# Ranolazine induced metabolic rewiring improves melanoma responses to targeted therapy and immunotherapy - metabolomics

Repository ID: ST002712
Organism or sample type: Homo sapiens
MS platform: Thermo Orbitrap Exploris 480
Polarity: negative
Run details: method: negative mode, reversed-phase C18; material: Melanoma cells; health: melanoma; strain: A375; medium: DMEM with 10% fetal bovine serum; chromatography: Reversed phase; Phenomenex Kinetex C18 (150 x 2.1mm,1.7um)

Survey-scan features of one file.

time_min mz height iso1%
1.75 134.047 7.3e4 -
1.75 123.045 6.7e4 -
1.76 86.025 2.5e5 -
1.76 97.041 2.3e5 -
1.76 99.020 1.5e5 -
1.76 243.087 1.3e5 -
1.76 136.052 5.4e4 -
1.76 227.093 2.1e5 -
1.76 455.097 1.8e5 -
1.76 201.026 1.6e5 19
1.76 95.025 1.3e5 -
1.76 186.114 1.1e5 -
1.76 241.072 9.6e4 -
1.76 124.052 6.6e4 -
1.76 164.072 5.8e4 -
1.77 229.108 5.2e5 12
1.77 204.124 1.0e5 -
1.77 281.108 9.2e4 -
1.77 263.097 8.5e4 -
1.77 145.087 7.6e4 -
1.77 110.036 5.1e4 -
1.77 273.098 3.8e5 15
1.77 247.119 2.6e5 -
1.77 109.041 1.8e5 -
1.77 187.010 9.1e4 -
1.77 91.030 7.8e4 -
1.77 165.019 7.5e4 -
1.77 82.030 6.7e4 -
1.77 189.113 6.6e4 -
1.77 297.098 5.5e4 -
1.77 137.024 5.0e4 -
1.78 106.041 3.0e5 -
1.78 179.035 1.4e5 -
1.78 197.082 1.4e5 -
1.78 271.070 1.3e5 -
1.78 148.063 9.5e4 -
1.78 259.119 3.7e5 9
1.78 199.098 3.5e5 -
1.78 299.114 1.4e5 -
1.78 155.108 1.0e5 -
1.79 273.134 6.3e5 13
1.79 201.113 5.5e5 9
1.79 243.171 1.2e5 -
1.79 283.083 6.5e4 -
1.79 360.239 1.7e5 -
1.79 311.067 1.0e5 -
1.79 325.129 8.3e4 -
1.79 371.135 6.4e4 -
1.79 311.114 6.3e4 -
1.79 233.103 6.0e4 -
1.79 289.129 6.4e5 12
1.79 182.010 2.6e5 -
1.79 171.048 2.5e5 -
1.79 207.012 1.5e5 -
1.79 200.129 8.4e4 -
1.79 193.051 7.9e4 -
1.79 341.124 7.6e4 -
1.79 385.151 7.5e4 -
1.79 253.108 7.1e4 -
1.79 415.161 5.4e4 -
1.79 459.187 5.3e4 -
1.80 168.989 4.4e5 -
1.80 212.979 2.5e5 -
1.80 231.124 1.9e5 -
1.80 273.171 1.6e5 -
1.80 371.060 1.6e5 -
1.80 183.005 8.7e4 -
1.80 369.155 8.5e4 -
1.80 316.148 8.0e4 -
1.80 241.996 7.5e4 -
1.80 503.214 7.1e4 -
1.80 399.166 7.0e4 -
1.80 327.109 6.3e4 -
1.80 429.177 6.3e4 -
1.80 375.131 5.8e4 -
1.80 252.967 3.6e5 -
1.80 333.092 2.2e5 -
1.80 341.161 1.7e5 -
1.80 192.049 1.6e5 -
1.80 228.913 1.6e5 -
1.80 159.103 1.6e5 -
1.80 253.966 9.7e4 -
1.80 383.171 8.8e4 -
1.80 443.192 7.5e4 -
1.80 153.092 7.5e4 -
1.80 274.048 6.9e4 -
1.80 231.160 6.4e4 -
1.80 300.153 6.2e4 -
1.80 404.201 5.4e4 -
1.80 205.072 5.0e4 -
1.81 243.124 6.5e5 13
1.81 251.969 4.8e5 -
1.81 287.150 4.4e5 17
1.81 213.113 3.5e5 -
1.81 275.150 3.5e5 16
1.81 271.155 2.2e5 19
1.81 183.103 2.0e5 -
1.81 269.140 2.0e5 -
1.81 347.135 1.5e5 -
1.81 305.080 1.5e5 -
